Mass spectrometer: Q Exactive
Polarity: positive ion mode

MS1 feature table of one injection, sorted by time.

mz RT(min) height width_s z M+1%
213.016 8.27 6.7e4 9 - -
218.077 8.27 6.2e4 12 - -
324.092 8.27 5.5e4 19 - -
407.098 8.27 5.3e4 12 - -
170.118 8.27 4.3e4 69 - -
178.071 8.29 4.3e5 16 - -
98.984 8.29 2.6e5 6 - -
265.103 8.29 1.4e5 29 - -
275.087 8.29 1.4e5 31 - -
788.614 8.29 9.9e4 43 - -
411.105 8.29 9.7e4 15 - -
369.094 8.29 8.9e4 16 - -
407.039 8.29 7.8e4 6 - -
119.034 8.29 7.4e4 19 - -
316.113 8.29 7.3e4 12 - -
410.041 8.29 6.9e4 13 - -
412.066 8.29 6.3e4 12 - -
285.013 8.29 6.2e4 18 - -
227.055 8.29 5.7e4 12 - -
155.010 8.29 5.5e4 7 - -
292.066 8.29 3.9e4 27 - -
173.021 8.32 3.9e5 13 - -
413.062 8.32 2.5e5 15 - -
186.076 8.32 1.5e5 18 - -
390.083 8.32 1.4e5 10 - -
214.071 8.32 1.2e5 16 - -
222.061 8.32 1.1e5 13 - -
340.104 8.32 9.8e4 13 - -
356.118 8.32 6.5e4 15 - -
332.063 8.34 3.7e5 15 - -
391.080 8.34 3.5e5 12 - -
245.113 8.34 2.4e5 24 - -
143.045 8.34 2.2e5 28 - -
305.110 8.34 2.0e5 13 - -
243.061 8.34 5.5e4 7 - -
140.011 8.34 5.4e4 6 - -
342.048 8.34 5.4e4 7 - -
488.070 8.34 4.4e4 7 - -
442.116 8.37 4.2e5 13 1 17
319.009 8.37 3.9e5 12 - -
295.051 8.37 3.0e5 15 - -
227.102 8.37 2.7e5 24 - -
98.984 8.37 2.3e5 6 - -
320.097 8.37 2.0e5 31 - -
386.109 8.37 2.0e5 15 - -
276.071 8.37 1.6e5 28 - -
328.087 8.37 1.6e5 10 - -
279.071 8.37 1.6e5 29 - -
305.097 8.37 1.5e5 16 - -
280.070 8.37 1.4e5 15 - -
336.077 8.37 1.4e5 10 - -
247.139 8.37 1.4e5 16 - -
247.043 8.37 1.3e5 24 - -
212.105 8.37 1.1e5 18 - -
175.071 8.37 1.1e5 80 - -
458.076 8.37 1.0e5 10 - -
129.035 8.37 1.0e5 13 - -
224.076 8.37 9.9e4 28 - -
472.240 8.37 9.6e4 16 - -
245.076 8.37 9.4e4 32 - -
242.087 8.37 8.2e4 15 - -
476.087 8.37 7.8e4 7 - -
187.041 8.37 7.3e4 10 - -
450.090 8.37 7.1e4 7 - -
368.099 8.37 7.0e4 46 - -
241.067 8.37 6.8e4 15 - -
352.055 8.37 6.7e4 12 - -
455.046 8.37 6.7e4 10 - -
181.008 8.37 6.2e4 15 - -
154.071 8.37 6.0e4 7 - -
200.040 8.37 5.9e4 13 - -
339.120 8.37 5.6e4 10 - -
391.065 8.37 5.0e4 19 - -
159.046 8.37 4.9e4 7 - -
160.024 8.39 3.3e5 27 - -
162.040 8.39 3.1e5 24 - -
390.096 8.39 2.9e5 16 1 21
337.019 8.39 2.3e5 15 - -
201.051 8.39 2.3e5 24 - -
235.062 8.39 2.1e5 13 - -
333.092 8.39 1.9e5 15 - -
256.263 8.39 1.7e5 32 - -
263.057 8.39 1.6e5 16 - -
332.075 8.39 1.6e5 13 - -
206.066 8.39 1.3e5 27 - -
284.294 8.39 1.2e5 28 - -
244.081 8.39 1.1e5 25 - -
232.093 8.39 9.4e4 80 - -
334.982 8.39 9.2e4 9 - -
472.110 8.39 9.2e4 15 - -
260.076 8.39 8.8e4 37 - -
225.090 8.39 8.6e4 22 - -
223.092 8.39 8.1e4 31 - -
326.125 8.39 8.0e4 18 - -
277.102 8.39 7.6e4 36 - -
228.123 8.39 7.2e4 31 - -
200.055 8.39 6.9e4 18 - -
495.139 8.39 6.7e4 16 - -
666.131 8.39 6.5e4 12 - -
217.051 8.39 6.2e4 6 - -
